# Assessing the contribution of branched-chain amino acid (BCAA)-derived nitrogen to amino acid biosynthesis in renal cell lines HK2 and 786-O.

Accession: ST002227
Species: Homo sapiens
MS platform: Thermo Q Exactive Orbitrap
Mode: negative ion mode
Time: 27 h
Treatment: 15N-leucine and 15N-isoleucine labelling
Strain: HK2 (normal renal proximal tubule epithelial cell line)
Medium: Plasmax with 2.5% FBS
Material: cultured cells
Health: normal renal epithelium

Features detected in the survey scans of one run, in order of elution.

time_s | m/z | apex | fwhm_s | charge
558 | 232.924 | 9.7e5 | 16 | -
558 | 101.024 | 5.0e5 | 21 | -
558 | 96.977 | 3.6e5 | 9 | -
558 | 119.035 | 3.2e5 | 56 | -
558 | 313.930 | 2.3e5 | 15 | -
558 | 233.923 | 1.7e5 | 16 | -
558 | 310.901 | 1.5e5 | 14 | -
558 | 131.034 | 1.4e5 | 67 | -
558 | 254.881 | 1.1e5 | 22 | -
558 | 261.978 | 8.5e4 | 20 | -
558 | 228.931 | 7.6e4 | 14 | -
558 | 192.911 | 7.5e4 | 10 | -
558 | 170.043 | 6.1e4 | 9 | -
558 | 316.999 | 5.9e4 | 15 | -
559 | 116.928 | 7.6e5 | 24 | -
559 | 170.996 | 6.6e5 | 120 | -
559 | 235.953 | 3.2e5 | 22 | -
559 | 143.034 | 2.5e5 | 25 | -
559 | 252.883 | 9.5e4 | 24 | -
559 | 265.147 | 7.8e4 | 25 | -
559 | 271.090 | 5.9e4 | 10 | -
560 | 161.045 | 4.3e5 | 38 | -
560 | 262.005 | 3.8e5 | 14 | -
560 | 76.970 | 3.7e5 | 24 | -
560 | 367.104 | 2.3e5 | 39 | 1
560 | 87.008 | 1.8e5 | 88 | -
560 | 146.965 | 1.4e5 | 18 | -
560 | 95.014 | 7.2e4 | 30 | -
560 | 139.023 | 5.7e4 | 9 | -
561 | 89.043 | 6.2e5 | 5 | -
561 | 268.103 | 5.0e5 | 10 | -
561 | 304.015 | 2.4e5 | 15 | -
561 | 349.161 | 1.6e5 | 21 | -
561 | 149.045 | 1.3e5 | 34 | -
561 | 234.921 | 1.1e5 | 16 | -
561 | 174.961 | 1.0e5 | 19 | -
561 | 283.102 | 9.2e4 | 11 | -
561 | 219.185 | 8.3e4 | 24 | -
561 | 226.108 | 7.5e4 | 21 | -
561 | 161.056 | 7.0e4 | 18 | -
561 | 473.238 | 6.8e4 | 11 | -
561 | 144.066 | 6.1e4 | 38 | -
563 | 310.125 | 8.3e5 | 16 | 1
563 | 102.056 | 4.4e5 | 11 | -
563 | 147.029 | 3.2e5 | 87 | -
563 | 277.058 | 3.2e5 | 15 | -
563 | 335.129 | 2.8e5 | 16 | -
563 | 189.076 | 2.2e5 | 34 | -
563 | 242.103 | 1.3e5 | 49 | -
563 | 258.008 | 1.2e5 | 15 | -
563 | 109.052 | 1.0e5 | 20 | -
563 | 88.031 | 9.5e4 | 19 | -
563 | 143.915 | 9.3e4 | 24 | -
563 | 411.059 | 7.3e4 | 9 | -
563 | 430.109 | 6.7e4 | 10 | -
563 | 263.003 | 6.1e4 | 8 | -
563 | 269.100 | 5.7e4 | 10 | -
564 | 121.029 | 8.1e5 | 19 | -
564 | 103.999 | 6.1e5 | 10 | -
564 | 301.058 | 1.9e5 | 31 | -
564 | 238.108 | 1.2e5 | 21 | -
564 | 185.081 | 1.2e5 | 197 | -
564 | 184.061 | 9.2e4 | 39 | -
564 | 94.977 | 8.4e4 | 25 | -
564 | 203.028 | 8.1e4 | 43 | -
564 | 307.165 | 6.9e4 | 16 | -
565 | 183.082 | 9.4e5 | 5 | -
565 | 210.931 | 7.6e5 | 5 | -
565 | 136.863 | 6.2e5 | 5 | -
565 | 98.967 | 6.1e5 | 5 | -
565 | 188.092 | 3.5e5 | 30 | -
565 | 110.072 | 2.4e5 | 8 | -
565 | 245.042 | 2.2e5 | 8 | -
565 | 209.933 | 2.0e5 | 10 | -
565 | 292.072 | 1.9e5 | 6 | -
565 | 192.036 | 1.9e5 | 24 | -
565 | 275.053 | 1.6e5 | 8 | -
565 | 146.045 | 1.6e5 | 5 | -
565 | 115.920 | 1.6e5 | 23 | -
565 | 99.925 | 1.5e5 | 19 | -
565 | 138.860 | 9.2e4 | 9 | -
565 | 187.060 | 8.2e4 | 64 | -
565 | 153.047 | 7.5e4 | 16 | -
565 | 131.084 | 7.2e4 | 16 | -
565 | 283.029 | 7.0e4 | 10 | -
567 | 96.977 | 4.5e5 | 110 | -
567 | 128.035 | 3.5e5 | 26 | -
567 | 85.029 | 3.4e5 | 76 | -
567 | 124.121 | 1.7e5 | 53 | -
567 | 196.866 | 1.7e5 | 15 | -
567 | 281.150 | 1.7e5 | 196 | -
567 | 184.028 | 1.3e5 | 11 | -
567 | 93.019 | 9.3e4 | 10 | -
567 | 589.215 | 9.1e4 | 11 | -
567 | 175.060 | 7.6e4 | 21 | -
567 | 214.070 | 7.3e4 | 79 | -
567 | 327.076 | 5.7e4 | 20 | -
568 | 328.027 | 8.2e5 | 26 | 1
568 | 95.980 | 5.7e5 | 88 | -
568 | 105.936 | 5.0e5 | 65 | -
568 | 436.164 | 2.4e5 | 13 | -
568 | 305.095 | 2.0e5 | 15 | -
568 | 154.067 | 1.8e5 | 19 | -
568 | 170.082 | 1.6e5 | 45 | -
568 | 186.019 | 1.6e5 | 16 | -
568 | 154.081 | 1.5e5 | 24 | -
568 | 294.178 | 1.2e5 | 48 | -
568 | 154.070 | 1.1e5 | 16 | -
568 | 117.055 | 1.1e5 | 320 | -
568 | 394.145 | 9.7e4 | 18 | -
568 | 170.054 | 8.1e4 | 19 | -
568 | 201.076 | 7.7e4 | 24 | -
568 | 336.129 | 6.6e4 | 10 | -
568 | 458.146 | 6.5e4 | 9 | -
569 | 164.035 | 3.2e5 | 91 | -
569 | 251.960 | 1.4e5 | 28 | -
569 | 341.149 | 1.3e5 | 18 | -
569 | 442.167 | 1.0e5 | 17 | -
569 | 157.050 | 9.1e4 | 29 | -
569 | 253.958 | 8.8e4 | 30 | -
569 | 149.060 | 8.8e4 | 24 | -
569 | 214.038 | 8.1e4 | 10 | -
569 | 227.128 | 7.1e4 | 30 | -
569 | 311.098 | 5.8e4 | 30 | -
569 | 108.056 | 5.7e4 | 20 | -
570 | 169.098 | 6.6e5 | 29 | 1
570 | 90.971 | 6.1e5 | 23 | -
570 | 112.051 | 4.2e5 | 10 | -
570 | 155.059 | 4.0e5 | 22 | 1
570 | 93.045 | 2.5e5 | 24 | -
570 | 134.061 | 2.4e5 | 198 | -
570 | 261.131 | 1.9e5 | 12 | -
570 | 162.076 | 1.8e5 | 15 | -
570 | 215.092 | 1.3e5 | 33 | -
570 | 131.059 | 1.0e5 | 14 | -
570 | 231.098 | 9.3e4 | 14 | -
570 | 693.266 | 8.6e4 | 7 | -
570 | 94.983 | 7.5e4 | 57 | -
570 | 217.057 | 6.5e4 | 35 | -
570 | 88.044 | 5.9e4 | 6 | -
570 | 330.170 | 5.8e4 | 20 | -
570 | 239.076 | 5.8e4 | 21 | -
571 | 137.035 | 2.2e5 | 28 | -
571 | 297.046 | 2.0e5 | 297 | -
571 | 262.144 | 1.3e5 | 46 | -
571 | 244.118 | 1.2e5 | 30 | -
571 | 90.044 | 1.1e5 | 19 | -
571 | 93.019 | 1.1e5 | 10 | -
571 | 671.284 | 1.1e5 | 7 | -
571 | 215.039 | 9.6e4 | 20 | -
571 | 381.109 | 8.2e4 | 22 | -
573 | 239.139 | 9.0e5 | 188 | 1
573 | 102.056 | 4.4e5 | 5 | -
573 | 154.068 | 2.5e5 | 24 | -
573 | 309.131 | 2.2e5 | 19 | -
573 | 214.044 | 2.0e5 | 21 | -
573 | 127.076 | 1.5e5 | 201 | -
573 | 324.057 | 1.5e5 | 14 | -
573 | 136.051 | 1.0e5 | 20 | -
573 | 260.128 | 9.7e4 | 50 | -
573 | 154.051 | 7.7e4 | 17 | -
573 | 130.095 | 6.9e4 | 12 | -
574 | 289.116 | 3.4e5 | 15 | -
574 | 110.072 | 2.9e5 | 17 | -
574 | 230.019 | 2.6e5 | 17 | -
574 | 271.102 | 2.3e5 | 23 | -
574 | 540.215 | 1.8e5 | 10 | -
574 | 254.988 | 1.2e5 | 15 | -
574 | 78.959 | 1.0e5 | 7 | -
574 | 120.045 | 9.4e4 | 93 | -
574 | 78.958 | 9.3e4 | 12 | -
574 | 575.197 | 8.5e4 | 11 | -
574 | 409.146 | 8.5e4 | 15 | -
575 | 192.988 | 6.6e5 | 19 | -
575 | 226.048 | 5.2e5 | 17 | -
575 | 112.051 | 3.7e5 | 30 | -
575 | 242.079 | 2.8e5 | 16 | -
575 | 136.863 | 2.0e5 | 10 | -
575 | 183.082 | 1.8e5 | 6 | -
575 | 136.891 | 1.8e5 | 6 | -
575 | 154.086 | 1.7e5 | 7 | -
575 | 102.064 | 1.7e5 | 192 | -
575 | 304.026 | 1.6e5 | 16 | -
575 | 411.164 | 1.4e5 | 16 | -
575 | 135.081 | 1.3e5 | 191 | -
575 | 213.016 | 1.2e5 | 14 | -
575 | 219.003 | 1.2e5 | 17 | -
575 | 173.010 | 1.2e5 | 15 | -
575 | 316.116 | 1.1e5 | 14 | -
575 | 154.041 | 9.5e4 | 20 | -
575 | 152.071 | 6.3e4 | 16 | -
575 | 187.097 | 5.9e4 | 31 | -
575 | 562.197 | 5.9e4 | 7 | -
576 | 134.894 | 7.4e5 | 4 | -
576 | 302.100 | 3.8e5 | 16 | 1
576 | 292.071 | 2.0e5 | 6 | -
576 | 154.043 | 1.6e5 | 14 | -
576 | 210.931 | 1.3e5 | 5 | -
576 | 428.108 | 1.3e5 | 12 | -
576 | 154.078 | 1.0e5 | 7 | -
